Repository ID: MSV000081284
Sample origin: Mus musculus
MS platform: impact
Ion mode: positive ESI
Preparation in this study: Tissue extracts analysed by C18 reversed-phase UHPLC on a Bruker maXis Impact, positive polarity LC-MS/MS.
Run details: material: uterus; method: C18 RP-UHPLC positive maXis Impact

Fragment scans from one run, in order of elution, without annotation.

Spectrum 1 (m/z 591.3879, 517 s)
```text
(591.389 999)
(589.380 49)
```

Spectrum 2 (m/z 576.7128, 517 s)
```text
(576.711 999)
(184.076 89)
(90.977 74)
(574.703 72)
```

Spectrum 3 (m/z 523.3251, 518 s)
```text
(523.328 999)
(463.304 863)
(464.304 359)
(381.303 193)
(184.072 154)
(322.865 154)
(403.280 145)
(483.237 145)
(184.889 103)
(365.270 99)
```

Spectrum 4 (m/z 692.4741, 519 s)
```text
(692.471 999)
(311.295 356)
(184.075 196)
(311.259 47)
```

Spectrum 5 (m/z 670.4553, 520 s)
```text
(670.454 999)
(283.263 295)
(311.296 242)
(668.619 90)
(284.268 59)
(312.298 56)
(280.190 25)
(668.732 21)
(668.543 21)
```

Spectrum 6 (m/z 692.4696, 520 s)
```text
(692.471 999)
(311.296 366)
(184.072 71)
(280.198 40)
(669.777 36)
(312.297 34)
```

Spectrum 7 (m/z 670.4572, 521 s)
```text
(670.456 999)
(311.296 239)
(283.264 214)
(668.616 96)
(284.266 50)
(312.299 22)
(184.072 21)
```

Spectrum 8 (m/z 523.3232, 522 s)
```text
(523.326 999)
(463.303 533)
(479.270 416)
(480.271 350)
(270.317 342)
(464.305 311)
```

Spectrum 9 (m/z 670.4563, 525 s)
```text
(670.457 999)
(283.263 124)
(311.295 114)
(668.622 56)
(312.295 26)
(284.268 17)
(117.092 10)
(184.076 9)
(447.294 8)
(157.121 8)
```

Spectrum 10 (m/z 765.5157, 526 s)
```text
(184.073 999)
(765.518 521)
(185.076 84)
(577.519 49)
(762.599 39)
(124.999 33)
(763.600 30)
(709.516 20)
(578.518 20)
```

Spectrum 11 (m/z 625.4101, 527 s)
```text
(622.027 999)
(623.031 248)
(540.005 119)
(477.989 46)
(558.018 38)
(625.407 33)
(475.992 28)
(393.970 21)
```

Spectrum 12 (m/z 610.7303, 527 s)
```text
(610.733 999)
(184.071 92)
(608.371 56)
(226.955 52)
```

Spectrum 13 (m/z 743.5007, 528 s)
```text
(743.503 999)
(184.073 847)
(603.531 162)
(601.516 161)
(703.465 67)
(740.472 64)
(604.540 55)
(602.527 52)
(164.009 46)
(605.547 40)
```

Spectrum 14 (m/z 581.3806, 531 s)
```text
(581.379 999)
(240.918 82)
(578.684 66)
(382.838 64)
```

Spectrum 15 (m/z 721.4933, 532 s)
```text
(721.488 999)
(184.072 639)
(361.275 180)
(577.519 86)
(490.809 83)
(718.136 66)
(666.475 63)
(185.076 50)
(364.255 43)
(542.490 40)
```

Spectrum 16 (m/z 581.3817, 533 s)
```text
(581.380 999)
(400.848 73)
(240.918 66)
(450.824 49)
(330.887 49)
```

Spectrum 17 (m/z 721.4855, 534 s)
```text
(721.490 999)
(184.074 869)
(361.274 128)
(577.511 61)
(148.998 45)
(124.998 44)
(185.077 43)
(583.493 37)
(681.487 32)
(718.495 32)
```

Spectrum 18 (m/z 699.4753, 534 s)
```text
(699.475 999)
(311.294 760)
(312.298 204)
(696.647 183)
(184.072 107)
(697.655 96)
(226.952 42)
(280.192 25)
(339.289 19)
(313.297 19)
```

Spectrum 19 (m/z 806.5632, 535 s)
```text
(184.073 999)
(146.981 222)
(806.563 121)
(751.519 94)
(627.528 66)
(185.075 51)
(804.551 48)
(605.546 44)
(752.525 37)
(86.095 37)
```

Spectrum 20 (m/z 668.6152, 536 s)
```text
(311.293 999)
(283.263 980)
(668.615 457)
(312.296 241)
(284.266 207)
(665.491 121)
(645.087 69)
(666.498 65)
(665.419 49)
(664.933 45)
```

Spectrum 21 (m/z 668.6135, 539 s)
```text
(311.293 999)
(283.262 891)
(668.615 452)
(312.297 211)
(284.265 180)
(645.078 78)
(313.300 54)
(644.756 47)
(665.444 45)
(622.025 45)
```

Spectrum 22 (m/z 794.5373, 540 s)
```text
(184.073 999)
(794.532 684)
(606.552 212)
(655.564 170)
(613.477 129)
(737.463 128)
(607.548 91)
(651.531 78)
(605.547 67)
(185.074 66)
```

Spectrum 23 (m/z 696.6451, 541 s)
```text
(311.294 999)
(693.452 331)
(696.647 304)
(693.786 246)
(312.296 242)
(694.112 198)
(694.453 90)
(309.279 45)
(313.301 30)
(184.076 26)
```

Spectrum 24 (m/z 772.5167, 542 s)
```text
(184.073 999)
(772.518 409)
(756.549 69)
(185.077 62)
(226.950 60)
(195.003 46)
(629.542 32)
(757.559 31)
(769.462 23)
(770.477 22)
```

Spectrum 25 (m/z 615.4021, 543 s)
```text
(615.399 999)
(264.268 147)
(126.056 62)
(204.086 60)
(138.051 48)
```

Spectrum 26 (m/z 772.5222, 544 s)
```text
(184.072 999)
(772.517 360)
(756.547 72)
(195.002 61)
(226.950 60)
(185.074 50)
(629.539 45)
(769.469 31)
(770.481 25)
(630.551 24)
```

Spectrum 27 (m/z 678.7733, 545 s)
```text
(184.072 999)
(678.774 361)
(185.074 65)
(311.291 46)
(676.419 43)
(124.997 33)
(676.091 31)
(200.949 29)
```

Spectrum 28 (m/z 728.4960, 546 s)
```text
(728.492 999)
(184.073 450)
(148.996 69)
(725.827 57)
(603.544 45)
(337.273 44)
(725.487 43)
(726.510 35)
(339.286 34)
(599.490 33)
```

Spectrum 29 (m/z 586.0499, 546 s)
```text
(586.049 999)
(451.245 85)
(226.947 64)
```

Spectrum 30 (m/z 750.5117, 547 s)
```text
(750.507 999)
(184.072 477)
(361.268 110)
(747.484 92)
(185.080 53)
(748.497 50)
(148.997 49)
(694.501 44)
(146.983 42)
(226.949 31)
```

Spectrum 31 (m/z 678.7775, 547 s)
```text
(184.072 999)
(678.775 386)
(185.076 69)
(676.417 56)
(311.292 46)
```

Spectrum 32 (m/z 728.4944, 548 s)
```text
(728.494 999)
(184.072 184)
(725.495 39)
(726.502 35)
(725.829 29)
(726.171 28)
(148.998 26)
(339.287 25)
(585.486 21)
(184.040 16)
```

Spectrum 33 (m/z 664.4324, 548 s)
```text
(664.435 999)
(311.293 359)
(283.264 279)
(661.413 85)
```

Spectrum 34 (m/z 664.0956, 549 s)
```text
(664.094 999)
(283.262 325)
(311.294 235)
(661.407 53)
(184.071 52)
(320.859 44)
```

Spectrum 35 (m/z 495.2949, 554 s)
```text
(495.296 999)
(226.950 160)
(158.964 133)
(90.976 105)
(493.324 45)
(492.543 43)
```

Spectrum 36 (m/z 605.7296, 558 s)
```text
(605.729 999)
(184.072 221)
(104.108 47)
(603.462 41)
(158.964 40)
(602.459 38)
(186.122 36)
(265.959 34)
```

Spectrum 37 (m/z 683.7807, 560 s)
```text
(683.776 999)
(311.293 220)
(297.274 91)
(681.444 85)
(226.945 75)
(680.749 68)
(681.781 53)
```

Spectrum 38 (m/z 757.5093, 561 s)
```text
(184.072 999)
(757.512 603)
(146.980 220)
(697.469 89)
(551.497 72)
(573.477 72)
(185.074 40)
(698.472 35)
(552.497 25)
(574.482 24)
```

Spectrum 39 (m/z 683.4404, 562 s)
```text
(683.443 999)
(311.291 269)
(297.278 99)
(681.512 46)
(283.255 39)
```

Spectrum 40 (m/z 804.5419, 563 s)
```text
(184.071 999)
(804.541 320)
(621.477 296)
(745.469 216)
(146.980 211)
(622.482 126)
(746.471 101)
(599.493 50)
(185.072 39)
(747.474 38)
```

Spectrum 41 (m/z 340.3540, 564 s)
```text
(340.354 999)
(88.075 165)
(338.343 47)
```

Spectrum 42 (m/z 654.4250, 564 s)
```text
(654.428 999)
(651.399 52)
(651.724 38)
(283.263 35)
```

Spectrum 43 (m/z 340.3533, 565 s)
```text
(340.354 999)
(88.076 162)
(338.334 56)
(184.072 45)
```

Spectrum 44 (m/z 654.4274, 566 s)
```text
(654.427 999)
(226.948 69)
(283.257 57)
```

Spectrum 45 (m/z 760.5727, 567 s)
```text
(184.071 999)
(757.510 146)
(758.011 125)
(760.576 64)
(758.511 63)
(185.074 61)
(146.980 43)
(759.012 23)
```

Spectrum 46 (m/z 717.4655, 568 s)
```text
(717.465 999)
(184.072 388)
(226.948 109)
(715.112 104)
(280.187 69)
(715.959 50)
```

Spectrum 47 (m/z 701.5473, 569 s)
```text
(184.071 999)
(226.948 102)
(185.073 72)
(311.289 35)
(158.961 27)
(312.291 26)
(184.029 23)
(701.541 20)
```

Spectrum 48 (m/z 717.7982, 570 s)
```text
(717.799 999)
(184.072 253)
(420.849 89)
(226.948 84)
(715.107 65)
(540.460 63)
(398.880 61)
(715.396 61)
```

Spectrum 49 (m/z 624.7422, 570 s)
```text
(622.019 999)
(623.021 160)
(539.996 123)
(477.982 51)
(624.739 49)
(558.007 42)
(393.964 27)
(475.986 27)
(455.982 23)
```

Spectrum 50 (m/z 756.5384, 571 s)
```text
(184.071 999)
(146.980 231)
(756.538 163)
(697.467 122)
(573.474 93)
(551.496 71)
(698.470 49)
(185.074 46)
(574.486 32)
(754.520 31)
```

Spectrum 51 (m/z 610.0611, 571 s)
```text
(610.065 999)
(184.072 142)
(90.977 59)
(608.389 44)
(104.104 41)
```

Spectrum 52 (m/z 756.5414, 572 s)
```text
(184.071 999)
(146.979 205)
(756.538 155)
(697.467 98)
(551.495 84)
(573.474 80)
(698.465 62)
(185.074 43)
(574.481 33)
(552.501 26)
```

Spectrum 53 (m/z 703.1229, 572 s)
```text
(184.071 999)
(703.122 208)
(226.948 120)
(158.961 41)
(185.072 35)
```

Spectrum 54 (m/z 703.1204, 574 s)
```text
(184.070 999)
(703.122 309)
(226.947 163)
(185.075 67)
(339.283 29)
(362.918 28)
(158.962 28)
(312.292 26)
(125.000 22)
(577.507 21)
```

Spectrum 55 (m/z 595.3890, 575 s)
```text
(595.390 999)
(252.873 88)
(184.887 78)
(158.964 68)
(320.860 63)
(592.119 59)
(226.947 49)
```

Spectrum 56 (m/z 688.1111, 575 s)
```text
(688.113 999)
(250.247 70)
(686.460 58)
(685.462 53)
(216.914 45)
(684.953 40)
(621.414 39)
```

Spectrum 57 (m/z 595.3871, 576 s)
```text
(595.386 999)
(252.873 104)
(226.948 82)
(184.886 70)
(158.962 52)
(320.857 45)
(593.375 39)
```

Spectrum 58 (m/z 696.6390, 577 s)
```text
(311.289 999)
(312.294 254)
(184.070 240)
(696.635 240)
(673.428 80)
(673.768 79)
(226.944 39)
(694.449 38)
(674.088 34)
(309.274 33)
```

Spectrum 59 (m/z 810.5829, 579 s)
```text
(184.070 999)
(207.995 130)
(810.582 124)
(146.979 52)
(808.558 47)
(185.073 38)
(669.474 38)
(627.521 34)
(605.538 30)
(767.446 23)
```

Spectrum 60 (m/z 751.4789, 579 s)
```text
(751.485 999)
(146.979 696)
(697.461 326)
(573.475 296)
(551.491 209)
(184.071 188)
(748.490 115)
(749.506 93)
(725.827 87)
(226.946 80)
```

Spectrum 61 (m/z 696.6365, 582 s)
```text
(311.289 999)
(312.293 304)
(696.636 245)
(184.069 87)
(693.118 81)
(673.765 51)
(693.789 42)
(693.452 40)
(323.140 35)
(226.947 34)
```

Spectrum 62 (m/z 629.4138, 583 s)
```text
(629.407 999)
(627.896 89)
(158.963 72)
(226.949 66)
(627.385 50)
```

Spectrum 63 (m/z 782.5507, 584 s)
```text
(184.070 999)
(146.979 641)
(782.551 605)
(723.480 340)
(599.489 270)
(577.507 175)
(780.533 145)
(724.481 137)
(597.472 129)
(600.495 94)
```

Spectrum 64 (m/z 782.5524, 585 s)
```text
(184.070 999)
(146.979 747)
(782.551 616)
(723.482 300)
(599.490 217)
(577.508 197)
(780.536 185)
(724.485 182)
(597.470 158)
(721.462 120)
```

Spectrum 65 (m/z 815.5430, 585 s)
```text
(815.545 999)
(184.070 895)
(207.995 202)
(185.073 69)
(812.515 64)
(605.534 36)
(813.516 32)
(628.526 30)
(627.528 30)
(226.948 27)
```

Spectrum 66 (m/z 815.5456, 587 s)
```text
(815.547 999)
(184.071 717)
(207.994 180)
(185.074 63)
(812.511 54)
(813.524 38)
(812.603 32)
(627.520 28)
(605.535 27)
(226.947 27)
```

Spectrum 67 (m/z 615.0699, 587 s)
```text
(615.069 999)
(612.901 84)
(612.417 75)
(158.964 53)
(613.390 50)
(226.941 40)
```

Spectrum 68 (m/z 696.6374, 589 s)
```text
(311.289 999)
(693.118 374)
(693.456 311)
(696.634 287)
(312.294 276)
(693.788 222)
(692.787 75)
(226.948 68)
(694.459 48)
(678.113 44)
```

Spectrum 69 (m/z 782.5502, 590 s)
```text
(184.070 999)
(146.980 829)
(782.554 594)
(723.478 290)
(599.490 274)
(780.532 245)
(724.483 195)
(577.508 175)
(597.479 144)
(721.469 132)
```

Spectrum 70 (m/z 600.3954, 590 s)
```text
(600.393 999)
(158.961 276)
(226.947 276)
(90.974 110)
(352.826 72)
(240.915 55)
```

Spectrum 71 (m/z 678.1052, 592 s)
```text
(678.107 999)
(675.410 157)
(675.496 122)
(297.274 69)
(676.415 66)
(675.668 62)
(311.284 56)
(674.478 54)
(675.925 49)
(200.951 45)
```

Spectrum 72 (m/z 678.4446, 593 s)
```text
(678.441 999)
(675.411 124)
(264.264 99)
(311.288 98)
(676.405 60)
(297.278 56)
(200.944 53)
(283.258 50)
(675.487 49)
```

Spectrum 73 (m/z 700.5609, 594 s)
```text
(264.264 999)
(226.947 272)
(265.267 225)
(311.289 198)
(282.274 180)
(520.499 169)
(312.293 139)
(158.962 118)
(184.070 108)
(252.265 107)
```

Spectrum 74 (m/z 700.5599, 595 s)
```text
(264.265 999)
(226.948 406)
(311.291 302)
(312.293 265)
(265.267 183)
(184.071 155)
(282.273 149)
(520.501 126)
(252.262 93)
(158.961 81)
```

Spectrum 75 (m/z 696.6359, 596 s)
```text
(311.289 999)
(696.635 332)
(264.266 315)
(312.294 206)
(693.117 193)
(693.453 143)
(693.791 91)
(184.071 59)
(226.948 55)
(282.274 54)
```

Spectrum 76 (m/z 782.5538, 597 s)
```text
(184.071 999)
(146.979 701)
(782.552 441)
(780.529 260)
(723.477 230)
(599.492 223)
(577.508 172)
(597.472 136)
(721.462 121)
(86.095 112)
```

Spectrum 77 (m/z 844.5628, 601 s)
```text
(844.566 999)
(226.948 40)
(819.867 38)
(146.981 33)
(184.066 30)
(820.201 24)
(819.533 22)
(265.958 22)
(820.529 19)
(737.492 18)
```

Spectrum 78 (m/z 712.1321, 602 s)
```text
(712.130 999)
(573.475 181)
(158.962 102)
(226.949 99)
(528.476 65)
(311.290 61)
```

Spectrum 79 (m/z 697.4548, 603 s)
```text
(311.290 999)
(697.452 498)
(620.516 245)
(226.947 197)
(312.292 190)
(158.960 117)
(621.515 75)
(184.067 40)
(362.918 40)
(146.978 37)
```

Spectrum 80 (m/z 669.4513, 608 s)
```text
(311.290 999)
(283.259 813)
(669.458 744)
(226.948 539)
(158.961 245)
(312.291 202)
(90.974 127)
(352.832 119)
(265.956 104)
(667.924 101)
```

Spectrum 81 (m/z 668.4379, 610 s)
```text
(668.439 999)
(283.258 572)
(311.288 558)
(226.948 543)
(158.962 216)
(312.294 166)
(284.263 117)
(90.975 99)
(265.964 60)
(129.987 54)
```

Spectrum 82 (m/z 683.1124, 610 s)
```text
(683.112 999)
(311.290 115)
(297.276 93)
(226.949 85)
(283.259 80)
(679.456 58)
(174.936 47)
(362.819 45)
```

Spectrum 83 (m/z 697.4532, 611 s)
```text
(311.289 999)
(697.453 205)
(226.947 184)
(312.293 176)
(158.962 96)
(218.917 55)
(313.290 51)
(90.976 41)
(694.466 33)
(148.997 33)
```

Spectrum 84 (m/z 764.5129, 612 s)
```text
(623.494 999)
(184.071 464)
(624.497 407)
(761.168 136)
(761.493 107)
(625.499 104)
(760.826 78)
(226.949 72)
(185.074 61)
(239.236 58)
```

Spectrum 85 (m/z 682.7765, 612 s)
```text
(682.782 999)
(311.291 304)
(297.270 166)
(226.946 149)
(312.294 136)
(158.963 118)
(283.258 87)
(216.922 78)
(679.449 69)
```

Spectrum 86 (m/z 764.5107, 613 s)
```text
(623.493 999)
(624.495 578)
(184.070 326)
(625.502 105)
(761.165 100)
(761.504 93)
(354.270 77)
(226.946 67)
(761.830 66)
(313.269 66)
```

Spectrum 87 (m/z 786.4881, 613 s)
```text
(184.070 999)
(645.472 848)
(786.490 840)
(164.007 677)
(743.453 563)
(646.477 454)
(623.494 334)
(744.449 245)
(120.964 232)
(226.945 231)
```

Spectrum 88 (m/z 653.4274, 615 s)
```text
(653.430 999)
(226.947 264)
(158.962 94)
(243.935 77)
(398.349 50)
(370.325 47)
(90.977 45)
(311.285 45)
```

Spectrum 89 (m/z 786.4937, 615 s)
```text
(184.071 999)
(645.474 881)
(786.494 521)
(164.005 481)
(743.448 438)
(646.476 372)
(623.496 330)
(744.457 278)
(120.964 258)
(146.979 235)
```

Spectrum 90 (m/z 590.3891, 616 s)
```text
(590.391 999)
(587.539 577)
(588.540 292)
(252.874 147)
(184.886 89)
(320.860 88)
(158.963 66)
(226.947 58)
```

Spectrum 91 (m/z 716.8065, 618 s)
```text
(716.800 999)
(226.947 285)
(634.527 138)
(184.068 113)
(635.532 104)
(577.498 88)
(243.933 78)
(466.852 75)
(330.881 72)
(90.973 70)
```

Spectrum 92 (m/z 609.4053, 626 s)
```text
(609.403 999)
(226.948 175)
(265.961 130)
(200.950 116)
(129.987 113)
(90.976 101)
(158.962 74)
(197.975 61)
```

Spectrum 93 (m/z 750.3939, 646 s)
```text
(709.371 999)
(710.374 478)
(711.371 473)
(712.373 212)
(226.948 75)
(713.379 39)
(747.482 35)
(158.964 24)
```

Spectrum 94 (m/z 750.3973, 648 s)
```text
(709.371 999)
(711.372 472)
(710.375 426)
(712.372 201)
(226.949 47)
(311.291 38)
(713.377 37)
(158.962 27)
(709.250 23)
(748.470 23)
```

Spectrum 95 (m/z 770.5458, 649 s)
```text
(226.949 999)
(283.260 976)
(770.547 923)
(311.290 816)
(340.316 343)
(368.346 305)
(158.964 226)
(284.264 220)
(312.294 205)
(362.921 181)
```

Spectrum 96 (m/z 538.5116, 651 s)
```text
(264.266 999)
(265.269 179)
(282.277 139)
(252.266 95)
(129.986 49)
(536.604 43)
(283.280 39)
(520.503 36)
(265.960 21)
(253.268 20)
```

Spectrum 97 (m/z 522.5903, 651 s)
```text
(522.591 999)
(264.266 609)
(265.268 115)
(252.263 85)
(282.274 79)
(283.279 24)
(270.313 21)
(226.948 19)
(90.976 17)
(184.886 16)
```

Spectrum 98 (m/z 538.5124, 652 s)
```text
(264.266 999)
(265.270 195)
(282.276 171)
(252.267 145)
(129.986 72)
(536.607 52)
(283.282 47)
(197.973 41)
(265.960 39)
(226.949 34)
```

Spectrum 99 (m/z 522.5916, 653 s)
```text
(522.591 999)
(264.265 306)
(282.274 47)
(265.266 33)
(252.265 23)
(252.874 18)
(90.974 17)
(184.889 14)
(520.530 14)
```

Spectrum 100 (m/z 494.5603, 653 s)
```text
(494.560 999)
(158.962 516)
(226.949 336)
(90.976 220)
(270.310 44)
```
